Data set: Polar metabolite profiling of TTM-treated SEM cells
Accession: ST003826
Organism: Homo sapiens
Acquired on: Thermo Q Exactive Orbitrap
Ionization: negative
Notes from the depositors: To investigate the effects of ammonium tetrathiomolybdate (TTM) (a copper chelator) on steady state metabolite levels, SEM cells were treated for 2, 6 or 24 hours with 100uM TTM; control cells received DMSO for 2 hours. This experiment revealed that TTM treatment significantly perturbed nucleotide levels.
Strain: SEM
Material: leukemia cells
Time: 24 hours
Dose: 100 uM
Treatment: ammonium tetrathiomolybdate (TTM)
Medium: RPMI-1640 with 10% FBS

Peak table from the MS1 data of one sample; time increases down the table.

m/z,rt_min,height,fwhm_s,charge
166.054,0.49,2.6e6,12,-
135.945,0.55,5.6e5,170,-
117.928,0.55,2.2e5,86,-
116.928,0.57,1.7e6,40,-
107.036,0.57,2.1e5,6,-
106.041,0.59,3.0e5,6,-
166.054,0.63,2.7e6,11,-
273.882,0.65,4.6e5,75,-
350.860,0.67,2.7e5,72,-
106.041,0.77,4.3e5,5,-
106.041,1.01,3.2e5,5,-
166.054,1.05,2.7e6,172,-
272.883,1.29,2.4e6,75,-
195.905,1.29,1.0e6,72,1
192.911,1.29,3.2e5,71,-
196.903,1.29,2.5e5,71,-
274.880,1.29,2.3e5,72,-
116.928,1.31,1.7e6,44,-
170.997,1.31,2.8e5,19,-
106.041,1.31,2.4e5,6,-
883.537,1.35,1.6e6,13,1
861.553,1.35,1.4e6,15,1
773.536,1.35,1.3e6,10,-
834.530,1.35,1.2e6,12,1
836.547,1.35,9.1e5,13,1
819.520,1.35,6.8e5,9,1
812.546,1.35,6.0e5,14,1
909.552,1.35,4.7e5,10,1
534.300,1.35,4.3e5,10,-
859.537,1.35,3.6e5,15,1
797.535,1.35,2.2e5,8,1
465.304,1.35,2.2e5,14,-
887.566,1.37,3.5e6,13,1
788.548,1.37,3.4e6,20,1
748.531,1.37,1.4e6,23,1
863.568,1.37,1.4e6,15,1
747.519,1.37,1.1e6,10,-
774.543,1.37,1.0e6,14,-
775.551,1.37,9.4e5,13,1
786.532,1.37,9.0e5,15,1
